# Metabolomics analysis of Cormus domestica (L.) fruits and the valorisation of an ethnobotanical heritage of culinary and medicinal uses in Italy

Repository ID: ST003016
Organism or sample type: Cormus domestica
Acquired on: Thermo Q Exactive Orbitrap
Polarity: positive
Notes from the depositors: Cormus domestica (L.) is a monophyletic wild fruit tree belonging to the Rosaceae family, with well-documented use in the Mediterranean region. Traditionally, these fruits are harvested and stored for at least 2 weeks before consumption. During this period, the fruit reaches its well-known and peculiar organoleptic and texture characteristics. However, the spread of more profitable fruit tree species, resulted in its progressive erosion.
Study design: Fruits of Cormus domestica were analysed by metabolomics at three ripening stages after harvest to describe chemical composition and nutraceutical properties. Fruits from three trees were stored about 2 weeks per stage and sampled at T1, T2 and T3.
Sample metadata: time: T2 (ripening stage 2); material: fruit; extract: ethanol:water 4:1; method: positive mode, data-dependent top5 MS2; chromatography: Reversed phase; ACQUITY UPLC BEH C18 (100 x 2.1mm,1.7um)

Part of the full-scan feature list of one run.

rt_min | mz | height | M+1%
13.09 | 203.0579 | 1.6e6 | -
13.09 | 170.9441 | 1.6e6 | -
13.09 | 256.8945 | 1.6e6 | -
13.09 | 235.0850 | 1.3e6 | -
13.09 | 88.9524 | 1.3e6 | -
13.09 | 186.9812 | 1.1e6 | -
13.09 | 110.9782 | 1.1e6 | -
13.09 | 286.9589 | 1.0e6 | -
13.09 | 585.3550 | 1.0e6 | -
13.09 | 424.8344 | 1.0e6 | -
13.09 | 180.9091 | 8.5e5 | -
13.09 | 290.9178 | 7.8e5 | -
13.09 | 223.0936 | 7.6e5 | -
13.09 | 460.7955 | 7.5e5 | -
13.09 | 98.9612 | 7.4e5 | -
13.10 | 122.9747 | 6.7e6 | -
13.10 | 200.9734 | 6.6e6 | -
13.10 | 192.0082 | 3.8e6 | -
13.10 | 202.9703 | 3.7e6 | 14
13.10 | 168.9472 | 2.7e6 | -
13.10 | 298.8716 | 2.5e6 | -
13.10 | 207.0016 | 2.2e6 | -
13.10 | 108.9259 | 2.1e6 | -
13.10 | 122.0963 | 1.8e6 | -
13.10 | 179.9779 | 1.5e6 | -
13.10 | 124.9722 | 1.3e6 | -
13.10 | 110.9228 | 1.3e6 | -
13.10 | 186.9942 | 1.2e6 | -
13.10 | 190.9895 | 1.1e6 | -
13.10 | 428.8295 | 9.8e5 | -
13.10 | 290.8783 | 8.7e5 | -
13.10 | 335.9035 | 8.5e5 | -
13.10 | 392.8099 | 7.4e5 | -
13.10 | 288.9559 | 7.3e5 | -
13.10 | 282.9957 | 7.3e5 | -
13.10 | 106.9636 | 7.3e5 | -
13.10 | 338.8975 | 7.2e5 | -
13.10 | 95.9544 | 6.9e5 | -
13.10 | 116.9927 | 6.5e5 | -
13.11 | 96.9625 | 5.7e6 | -
13.11 | 98.9594 | 4.1e6 | -
13.11 | 127.0344 | 3.6e6 | -
13.11 | 100.9582 | 3.2e6 | -
13.11 | 429.2398 | 2.5e6 | 37
13.11 | 177.9774 | 2.4e6 | -
13.11 | 128.9887 | 2.0e6 | -
13.11 | 102.0993 | 1.9e6 | -
13.11 | 107.9597 | 1.8e6 | -
13.11 | 322.9046 | 1.1e6 | -
13.11 | 160.9897 | 1.1e6 | -
13.11 | 337.8999 | 1.1e6 | -
13.11 | 339.8983 | 1.1e6 | -
13.11 | 152.0082 | 1.0e6 | -
13.11 | 426.8312 | 9.6e5 | -
13.11 | 109.9586 | 9.4e5 | -
13.11 | 119.9821 | 8.9e5 | -
13.11 | 89.9608 | 8.6e5 | -
13.11 | 112.9215 | 8.3e5 | -
13.11 | 160.9529 | 7.9e5 | -
13.11 | 223.0487 | 7.9e5 | -
13.11 | 362.8639 | 6.7e5 | -
13.11 | 303.9399 | 6.5e5 | -
13.11 | 923.7447 | 6.5e5 | -
13.13 | 155.0292 | 5.3e6 | -
13.13 | 141.0500 | 5.2e6 | -
13.13 | 159.9821 | 3.6e6 | -
13.13 | 149.0232 | 3.0e6 | -
13.13 | 105.9628 | 2.7e6 | -
13.13 | 647.4582 | 2.3e6 | -
13.13 | 262.9160 | 1.9e6 | -
13.13 | 127.9639 | 1.7e6 | -
13.13 | 209.0003 | 1.6e6 | -
13.13 | 334.8941 | 1.5e6 | -
13.13 | 409.2711 | 1.4e6 | -
13.13 | 167.9631 | 1.3e6 | -
13.13 | 685.4144 | 1.2e6 | -
13.13 | 300.8692 | 1.2e6 | -
13.13 | 320.9052 | 1.1e6 | -
13.13 | 99.9605 | 8.8e5 | -
13.13 | 140.9579 | 7.8e5 | -
13.13 | 908.7744 | 6.8e5 | -
13.14 | 205.0049 | 3.7e6 | -
13.14 | 219.0263 | 3.1e6 | -
13.14 | 318.9086 | 2.2e6 | -
13.14 | 259.0662 | 1.7e6 | -
13.14 | 162.0054 | 1.3e6 | -
13.14 | 174.9672 | 1.1e6 | -
13.14 | 190.9792 | 1.0e6 | -
13.14 | 176.9823 | 7.7e5 | -
13.14 | 167.9879 | 7.6e5 | -
13.14 | 146.0027 | 6.9e5 | -
13.14 | 178.0103 | 6.8e5 | -
13.15 | 288.9895 | 4.6e6 | -
13.15 | 290.9864 | 2.8e6 | 22
13.15 | 286.8826 | 1.9e6 | -
13.15 | 182.9819 | 1.5e6 | -
13.15 | 317.1148 | 1.3e6 | -
13.15 | 208.0112 | 1.1e6 | -
13.15 | 121.0437 | 9.8e5 | -
13.15 | 270.9788 | 7.7e5 | -
